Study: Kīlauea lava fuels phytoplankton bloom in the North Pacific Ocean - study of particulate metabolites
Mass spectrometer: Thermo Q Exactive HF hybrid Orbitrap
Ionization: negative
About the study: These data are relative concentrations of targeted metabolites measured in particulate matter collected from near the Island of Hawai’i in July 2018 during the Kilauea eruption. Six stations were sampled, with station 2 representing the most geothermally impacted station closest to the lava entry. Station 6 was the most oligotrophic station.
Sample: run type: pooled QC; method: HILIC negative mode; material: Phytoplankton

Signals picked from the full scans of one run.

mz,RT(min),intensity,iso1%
259.0134,12.08,5.8e4,-
128.8997,12.08,5.6e4,-
377.0857,12.08,5.0e4,-
74.0236,12.10,2.4e5,-
102.9876,12.12,1.7e5,-
256.8907,12.12,6.3e4,-
60.8695,12.13,2.3e5,-
61.0076,12.13,7.2e4,-
112.9982,12.13,6.3e4,-
109.0397,12.13,5.5e4,-
214.0813,12.15,2.3e5,-
223.7979,12.16,6.6e4,-
222.7911,12.16,5.7e4,-
149.9619,12.16,4.7e4,-
214.8324,12.16,4.5e4,-
129.0547,12.20,7.6e4,-
134.9809,12.21,1.1e5,-
182.9051,12.21,7.6e4,-
240.8961,12.21,7.1e4,-
132.9834,12.23,2.8e5,-
145.0498,12.23,1.2e5,-
61.0097,12.23,8.4e4,-
172.9761,12.23,5.3e4,-
206.9521,12.25,2.5e5,-
133.9842,12.25,9.2e4,-
166.0502,12.25,6.5e4,-
155.9995,12.25,5.2e4,-
174.9405,12.26,1.0e5,-
84.0079,12.26,8.2e4,-
99.9246,12.26,6.5e4,-
120.9538,12.28,1.0e5,-
150.9586,12.28,8.9e4,-
168.9245,12.28,8.2e4,-
213.7835,12.28,7.8e4,-
134.0462,12.28,7.1e4,-
60.8694,12.29,3.6e5,-
61.1146,12.29,3.2e5,-
78.9579,12.29,2.7e5,-
117.9277,12.29,9.3e4,-
131.0816,12.29,8.7e4,-
195.8106,12.31,5.8e4,-
227.7600,12.33,1.1e5,-
68.9946,12.33,7.5e4,-
151.0393,12.33,6.3e4,-
117.0911,12.33,5.3e4,-
110.9842,12.34,2.5e5,-
332.8599,12.34,1.0e5,-
259.9941,12.36,1.8e5,-
170.9963,12.36,1.5e5,-
267.0725,12.36,1.4e5,-
60.9571,12.36,1.3e5,-
330.8620,12.36,1.3e5,-
259.0134,12.36,7.7e4,-
209.9340,12.36,6.5e4,-
61.0269,12.37,1.6e5,-
143.0706,12.37,7.3e4,-
215.0741,12.39,2.7e5,-
337.0512,12.39,1.6e5,-
353.0283,12.39,1.4e5,-
371.0266,12.39,1.3e5,-
195.9055,12.39,1.1e5,-
94.9631,12.39,1.1e5,-
355.0489,12.39,8.2e4,-
206.1627,12.39,7.3e4,-
336.8990,12.39,5.8e4,-
168.0271,12.41,2.2e5,-
203.9916,12.41,1.8e5,-
315.0813,12.41,1.5e5,-
219.9693,12.41,1.3e5,-
61.0167,12.41,1.2e5,-
205.9887,12.41,1.2e5,-
500.0697,12.41,1.0e5,-
484.0922,12.41,9.9e4,-
275.9719,12.41,8.4e4,-
277.9604,12.41,7.8e4,-
188.0229,12.41,7.6e4,-
88.0029,12.41,7.1e4,-
429.0168,12.41,5.2e4,-
194.9964,12.42,3.2e5,-
114.9352,12.42,3.0e5,-
499.2003,12.42,1.1e5,-
488.1630,12.42,8.8e4,-
103.0390,12.42,8.7e4,-
61.0102,12.42,7.9e4,-
226.0180,12.42,6.9e4,-
243.0003,12.44,8.3e4,-
434.0706,12.45,1.4e5,-
244.0164,12.45,1.1e5,-
423.0338,12.45,8.6e4,-
239.1401,12.45,5.6e4,-
432.0726,12.47,1.5e5,-
416.1454,12.47,8.4e4,-
117.0910,12.47,6.4e4,-
377.0862,12.48,2.2e5,-
341.1094,12.48,2.1e5,-
61.0173,12.48,1.7e5,-
355.1543,12.48,1.1e5,-
379.0833,12.48,7.6e4,-
421.0356,12.48,7.6e4,-
111.0189,12.48,5.9e4,-
